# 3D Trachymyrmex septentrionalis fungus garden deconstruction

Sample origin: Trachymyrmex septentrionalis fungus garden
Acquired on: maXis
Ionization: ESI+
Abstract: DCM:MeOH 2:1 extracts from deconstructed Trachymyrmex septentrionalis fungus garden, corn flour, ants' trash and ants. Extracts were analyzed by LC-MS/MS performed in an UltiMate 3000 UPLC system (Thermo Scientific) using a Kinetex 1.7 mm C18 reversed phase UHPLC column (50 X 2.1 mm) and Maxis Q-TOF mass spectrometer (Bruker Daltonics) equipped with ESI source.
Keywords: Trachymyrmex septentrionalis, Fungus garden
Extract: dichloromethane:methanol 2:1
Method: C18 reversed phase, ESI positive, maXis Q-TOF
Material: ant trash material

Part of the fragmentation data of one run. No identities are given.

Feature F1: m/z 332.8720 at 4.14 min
strong (>30%): 145.053 159.067 202.108 216.125
medium (5-30%): 99.043 102.090 116.047 123.117 126.058 137.101 149.012 157.106 166.981 174.015 176.089 183.082 183.138 184.090 185.100 201.118 203.110 217.128 222.126 228.125 232.059 234.956 239.157 242.134 245.151 266.046 275.171 284.687 304.068 318.043 324.226 331.195

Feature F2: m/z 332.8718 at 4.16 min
strong (>30%): 202.109 216.123
medium (5-30%): 109.104 115.041 123.119 126.059 135.120 145.052 159.064 187.100 202.070 203.111 217.125 227.134 228.124 230.065 243.051 245.148 284.173 325.223
weak (<5%): 101.024 116.076 117.076 140.150 144.047 144.069 171.104 172.015 175.118 177.083 184.117 194.123 212.071 218.141 287.208 331.213

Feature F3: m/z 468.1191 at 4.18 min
strong (>30%): 468.116
medium (5-30%): 120.089 286.079 311.051 330.085 331.066 332.065 333.083 337.201 349.071 359.069 361.071 450.103 451.098
weak (<5%): 109.026 136.032 149.096 158.096 181.092 187.070 189.145 209.137 226.070 250.079 257.087 275.082 277.087 281.942 288.045 289.057 303.140 311.161 316.061 345.096 376.150 440.124

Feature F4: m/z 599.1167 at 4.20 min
strong (>30%): 311.052
medium (5-30%): 279.027 312.056
weak (<5%): 280.033 313.061 596.368

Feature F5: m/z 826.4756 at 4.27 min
strong (>30%): 320.161 810.512
medium (5-30%): 209.118 214.118 217.132 223.110 226.118 228.135 245.130 311.173 312.178 313.189 321.167 334.173 385.254 398.270 399.223 424.219 509.294 523.283 524.288 532.269 594.354 612.372 644.010 725.444 726.452 811.524 812.508
weak (<5%): 177.051 213.123 341.065 471.071 523.214 595.344 617.862

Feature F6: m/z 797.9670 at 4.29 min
strong (>30%): 263.140 264.144 311.171
medium (5-30%): 185.125 226.115 258.134 291.133 312.174 313.069 313.182 314.199 341.069 396.224 403.226 424.222 523.284 524.297 594.359 597.390 612.384 725.459 726.459
weak (<5%): 130.098 229.145 299.142 347.211 367.183 397.195 431.187 484.342 509.312 511.275 622.059 626.810 631.963 725.314

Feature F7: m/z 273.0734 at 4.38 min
strong (>30%): 255.060 273.073
medium (5-30%): 123.117 151.022 175.068 202.095 214.074 216.068 236.022 256.064 271.297
weak (<5%): 102.092 120.041 124.117 125.053 136.100 140.103 145.054 148.085 156.088 159.032 161.099 162.969 163.045 175.014 181.012 184.173 187.086 190.059 199.042 200.071 213.109 222.066 232.136 241.052 265.084

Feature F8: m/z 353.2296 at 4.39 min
strong (>30%): 353.227
medium (5-30%): 95.087 101.993 102.093 123.119 128.111 140.036 145.049 162.054 163.053 170.089 173.099 181.050 188.030 189.046 191.047 195.112 202.107 203.110 214.052 224.060 225.060 229.156 239.042 241.078 245.157 251.922 264.056 267.083 307.082 317.057 334.088 335.204 344.068 347.147 351.204

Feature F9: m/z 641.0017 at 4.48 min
strong (>30%): 177.057 602.027
medium (5-30%): 99.047 147.047 149.101 164.113 183.114 189.174 198.121 209.153 212.078 219.139 231.078 232.919 233.090 241.085 265.152 269.097 296.024 303.052 307.098 325.113 325.197 327.146 351.097 357.242 361.220 385.188 407.101 417.177 437.154 439.187 455.104 582.009 603.031 641.002

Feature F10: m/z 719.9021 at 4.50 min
strong (>30%): 258.180 405.246 492.280 605.365
medium (5-30%): 99.060 145.061 147.114 183.137 184.072 187.076 202.083 231.152 240.170 243.108 244.089 259.190 261.118 271.103 272.108 289.115 328.121 331.121 397.150 406.251 415.159 418.172 433.167 493.283 495.230 502.255 544.208 562.224 606.365 703.338 717.417 719.912

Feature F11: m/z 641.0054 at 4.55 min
strong (>30%): 602.026
medium (5-30%): 145.030 147.045 177.055 178.053 211.093 225.161 226.210 233.158 238.117 248.112 251.075 253.193 255.056 262.112 267.939 296.185 311.062 326.945 349.194 360.218 364.203 439.186 440.966 443.150 477.984 480.289 486.351 518.016 540.003 545.305 550.206 595.724 601.164 602.383 621.154

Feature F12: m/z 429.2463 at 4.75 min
strong (>30%): 231.085 429.246
medium (5-30%): 133.064 173.083 202.110 232.087 411.241 427.232
weak (<5%): 105.069 107.057 116.070 137.053 145.048 150.992 157.100 175.113 181.052 183.027 188.108 201.040 216.121 217.086 226.131 255.126 261.152 285.179 290.184 295.107 309.072 318.202 326.234 327.225 333.173 371.244 383.234 412.234

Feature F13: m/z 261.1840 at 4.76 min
strong (>30%): 261.184
medium (5-30%): 145.053 202.106
weak (<5%): 123.075 139.020 146.052 150.102 187.110 187.147 192.109

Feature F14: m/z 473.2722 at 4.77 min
strong (>30%): 275.111 473.271
medium (5-30%): 217.105 276.111 415.267 455.267
weak (<5%): 95.089 123.118 261.182 273.083 277.116 471.259

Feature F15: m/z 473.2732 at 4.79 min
strong (>30%): 275.110 473.274
medium (5-30%): 131.084 178.048 217.102 276.110 337.204 415.265 455.258 456.265 471.255
weak (<5%): 95.088 107.090 111.070 121.107 149.131 157.102 159.117 166.057 175.119 185.131 187.071 187.112 189.094 194.103 203.139 219.103 245.106 283.171 292.179 301.209 305.178 307.171 335.256 357.196 471.305

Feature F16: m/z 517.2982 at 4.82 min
strong (>30%): 319.136 517.299
medium (5-30%): 261.129 320.141 499.286 515.292
weak (<5%): 127.030 162.127 166.162 178.028 178.060 179.149 185.130 187.113 209.037 213.121 225.132 243.117 248.128 249.081 262.131 263.134 277.995 289.064 309.160 334.050 365.179 386.139 389.239 437.280 459.310 476.153 479.233 480.275 498.207 515.214

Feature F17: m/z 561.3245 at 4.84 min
strong (>30%): 363.162 561.325
medium (5-30%): 305.153 364.165 503.322 559.310
weak (<5%): 114.061 119.088 120.081 129.135 140.117 142.017 147.040 166.086 177.055 189.044 198.187 202.107 208.084 211.093 228.176 229.075 229.154 239.141 298.197 306.235 312.132 345.152 363.027 365.167 373.161 457.256 475.228 504.325 516.321 543.312

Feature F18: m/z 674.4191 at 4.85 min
strong (>30%): 185.098
medium (5-30%): 186.104 229.089 230.096 630.429 631.433 674.418
weak (<5%): 126.028 187.096 231.099 612.417 632.434

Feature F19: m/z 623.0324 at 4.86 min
strong (>30%): 477.989 540.006 558.016 623.032
medium (5-30%): 289.945 331.953 351.960 393.970 413.977 415.972 455.986 457.984 475.993 541.009
weak (<5%): 333.948 353.956 373.965 395.966 478.990 559.019

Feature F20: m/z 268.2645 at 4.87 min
strong (>30%): 202.109 268.261
medium (5-30%): 101.028 102.094 109.100 110.105 111.115 113.063 115.096 116.114 122.059 123.119 126.055 128.065 133.049 133.106 137.057 137.133 145.050 146.055 157.113 162.032 169.096 175.116 180.876 186.188 214.070 224.040 230.936 243.053 258.172

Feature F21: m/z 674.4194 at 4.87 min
strong (>30%): 185.099
medium (5-30%): 127.034 186.100 230.097 630.430 631.431 674.428
weak (<5%): 126.027 127.018 170.017 187.098 229.090 231.100 262.102 291.115 293.225 349.201 351.187 351.225 393.217 413.258 612.432 613.427 622.010 672.346

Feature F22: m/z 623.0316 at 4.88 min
strong (>30%): 477.989 540.006 558.017 623.032
medium (5-30%): 289.942 331.954 351.960 393.971 413.978 415.971 455.987 457.983 475.993 541.006
weak (<5%): 125.993 269.936 287.948 290.928 291.938 311.946 329.957 352.944 353.956 373.963 395.964 411.980 478.984 559.020

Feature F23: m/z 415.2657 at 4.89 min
strong (>30%): 397.254 415.265
medium (5-30%): 145.053 231.084 398.262 399.253
weak (<5%): 111.119 112.074 123.086 126.028 131.055 133.099 141.092 149.138 156.069 178.051 179.065 181.060 191.139 192.091 213.076 217.110 222.027 225.091 232.104 241.120 261.101 265.093 270.097 314.218 338.206 339.239 349.280 357.260 407.152 413.238

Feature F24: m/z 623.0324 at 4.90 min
strong (>30%): 477.989 540.005 558.017 623.032
medium (5-30%): 289.942 331.953 351.960 393.971 413.976 415.972 455.987 457.982 475.993 541.008
weak (<5%): 125.992 204.973 269.938 287.947 290.928 291.940 329.957 333.950 353.956 373.963 395.966 478.991 559.019

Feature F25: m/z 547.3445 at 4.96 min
strong (>30%): 363.162 529.334 547.345
medium (5-30%): 224.037 305.157 364.166 530.338
weak (<5%): 252.034 365.167 471.331 489.338 490.345 531.350

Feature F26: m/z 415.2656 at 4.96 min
strong (>30%): 415.265
medium (5-30%): 231.082 397.255 398.257
weak (<5%): 102.095 111.066 120.036 137.094 145.050 186.157 188.077 189.081 198.115 201.133 202.106 210.975 225.159 232.091 233.159 239.156 244.128 247.091 254.124 271.224 283.083 294.068 296.073 311.089 325.002 332.225 335.280 357.217 357.244 357.281 399.251 413.265

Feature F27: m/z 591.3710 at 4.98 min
strong (>30%): 573.361 591.371
medium (5-30%): 407.189 574.363
weak (<5%): 349.184 408.193 515.352 516.356 533.364 575.366

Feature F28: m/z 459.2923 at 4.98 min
strong (>30%): 275.109 459.293
medium (5-30%): 276.112 401.287 441.283
weak (<5%): 157.109 217.107 277.115 442.283

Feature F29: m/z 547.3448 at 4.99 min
strong (>30%): 363.163 529.335 547.345
medium (5-30%): 305.156 364.165 530.339
weak (<5%): 306.166 471.328 472.337 489.336 490.348 531.340

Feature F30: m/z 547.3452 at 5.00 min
strong (>30%): 363.162 529.335 547.345
medium (5-30%): 305.155 364.164 530.339
weak (<5%): 471.330 489.339 531.337
